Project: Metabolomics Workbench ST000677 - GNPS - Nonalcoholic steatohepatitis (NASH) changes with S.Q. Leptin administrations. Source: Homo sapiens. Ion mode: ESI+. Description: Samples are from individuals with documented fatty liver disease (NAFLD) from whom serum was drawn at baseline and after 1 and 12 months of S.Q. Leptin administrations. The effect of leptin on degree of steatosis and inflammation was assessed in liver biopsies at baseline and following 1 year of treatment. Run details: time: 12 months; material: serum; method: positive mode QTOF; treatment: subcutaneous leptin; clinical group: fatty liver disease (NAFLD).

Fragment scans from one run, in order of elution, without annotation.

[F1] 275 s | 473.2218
147.0206 12
147.1176 4
165.0314 5
210.9915 4
229.0018 5
305.0341 6
361.0968 13
417.1589 100
473.2209 50

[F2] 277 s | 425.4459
69.0708 3
88.0714 5
88.0814 4
88.1125 100
102.1296 8
135.1140 9
149.0226 7
364.9996 15
365.3138 4
367.2195 7
407.3786 27
408.3078 19
408.3877 27
425.4410 36

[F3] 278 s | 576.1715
88.1129 11
279.1573 4
279.2327 18
280.1561 7
463.0460 24
479.0789 100
503.2820 8
520.1063 75
523.4479 6
541.4434 7
541.4664 11
559.3455 4
559.4694 88
576.1690 95

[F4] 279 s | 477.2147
59.0624 2
213.1638 2
215.1438 7
223.0514 12
243.1743 3
271.2047 13
279.1130 22
305.0339 12
335.1765 47
361.0966 34
417.1568 100
477.2134 8

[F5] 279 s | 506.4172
88.0785 5
88.1133 65
116.1435 5
147.0231 3
321.0326 12
335.1609 6
377.0895 33
377.1869 3
433.1521 12
488.3429 3
489.2036 10
489.2265 19
489.3134 3
506.4170 100

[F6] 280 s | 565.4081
215.1389 3
223.0497 14
241.0694 2
271.1993 4
279.1140 14
335.1776 9
397.0613 7
413.3265 16
431.3353 9
453.1246 19
509.1793 100
547.4247 3

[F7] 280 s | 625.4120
119.0844 10
385.3058 3
509.1689 2
509.1960 4
511.1805 2
512.1969 3
513.1675 2
513.1915 4
565.0162 2
565.2448 9
565.2736 2
569.2445 2
572.4954 2
625.4142 100

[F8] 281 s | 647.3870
88.1143 1
184.0744 12
629.3420 2
630.4649 2
647.3925 100

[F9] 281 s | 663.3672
59.0609 2
184.0780 6
223.0537 3
336.2212 3
453.1213 3
509.1578 3
510.1886 4
603.4221 3
621.2891 8
621.3163 12
621.3392 3
622.3149 38
625.4091 3
663.3690 100

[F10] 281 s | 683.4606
336.1779 2
509.1844 3
510.1892 10
511.1869 14
566.2518 6
567.2552 14
621.3046 5
622.3069 20
623.3163 100
683.4625 14

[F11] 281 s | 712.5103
88.1133 84
89.1163 11
621.3030 20
621.3232 25
622.2946 25
641.2827 12
643.2678 13
643.3107 13
644.3079 93
694.3315 9
694.3747 52
695.4012 26
695.5296 30
712.5129 100

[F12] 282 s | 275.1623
88.1093 12
113.9523 39
128.9531 22
128.9642 4
154.9744 39
155.9639 8
155.9798 24
172.9467 17
174.1273 21
256.9659 100

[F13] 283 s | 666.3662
335.1761 2
433.1539 2
453.1223 2
509.1821 11
565.2448 9
621.3075 92
666.3646 100

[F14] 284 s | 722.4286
102.1282 24
509.1827 9
565.2453 7
621.3078 100
722.4193 72

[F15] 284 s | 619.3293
339.2481 100
456.3372 70

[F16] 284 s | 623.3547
223.0507 11
224.0536 9
272.2078 9
279.1136 9
280.1165 12
336.1808 13
337.1819 10
454.1230 14
455.1260 21
509.1824 8
510.1874 41
511.1898 100
566.2491 22
567.2523 80

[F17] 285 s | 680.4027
59.0627 25
60.0649 2
223.0497 2
271.2070 2
279.1149 2
335.1754 4
453.1225 5
509.1821 20
565.2449 19
621.3088 100
622.3160 9
678.1974 2

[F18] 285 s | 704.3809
341.0190 8
355.0703 16
356.0701 9
357.0686 20
371.1019 16
372.1005 12
373.0975 20
429.0880 10
431.0849 19
445.1177 8
447.1162 19
643.2906 11
644.2949 100
669.1740 11

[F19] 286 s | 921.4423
301.1401 18
643.2903 100
921.4395 69

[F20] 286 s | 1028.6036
391.2856 2
509.1833 4
565.2462 7
621.3076 100
638.3342 42
1028.5984 28

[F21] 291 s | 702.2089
223.0622 8
266.9971 5
281.0504 10
297.0807 6
341.0165 15
355.0699 33
371.1005 39
429.0894 27
445.1190 28
519.1340 3
643.2960 9
644.2933 18
667.1768 9
702.2109 100

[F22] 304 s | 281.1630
121.0284 4
122.0297 4
123.0322 3
149.0222 56
150.0263 68
151.0275 100
205.0819 4
206.0878 7
207.0891 19
281.1640 26

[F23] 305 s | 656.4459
111.0459 2
119.0878 12
266.1812 3
309.0455 9
383.2396 4
401.2102 5
591.3697 13
621.4087 3
639.3077 21
639.4294 100
656.4515 86

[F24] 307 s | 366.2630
88.1128 100
284.2960 9
366.2630 27

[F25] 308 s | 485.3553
59.0627 69
81.0678 12
256.2646 100
301.1386 35
365.2809 17
425.3188 46
468.4268 53

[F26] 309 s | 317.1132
59.0656 2
88.1112 3
98.9748 1
107.0883 1
238.8809 3
256.9658 8
258.2464 7
275.1651 2
282.2444 14
317.1152 100

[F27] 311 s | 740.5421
350.3354 19
350.3492 11
514.4532 17
557.4746 31
616.4186 11
638.4542 39
639.4514 10
680.5582 24
681.4590 24
682.5417 11
697.5266 100
698.5280 67
698.5577 15
699.5204 16

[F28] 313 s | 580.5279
301.1397 100
302.1432 85
413.2984 10
433.4172 4
447.4180 4
526.4595 8
527.4544 7
527.4855 23
544.4786 4
545.4966 64
562.5036 5
563.4772 5
563.5009 10
580.5364 65

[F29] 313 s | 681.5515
59.0624 1
468.4858 1
474.4563 1
492.4758 1
498.4854 8
509.1770 3
509.1996 2
565.2272 1
565.2478 1
621.3054 19
622.4761 21
664.4565 1
664.4824 1
681.5488 100

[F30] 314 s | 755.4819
184.0702 2
514.4612 7
572.4953 2
638.4463 16
696.4911 2
697.5237 50
755.4835 100
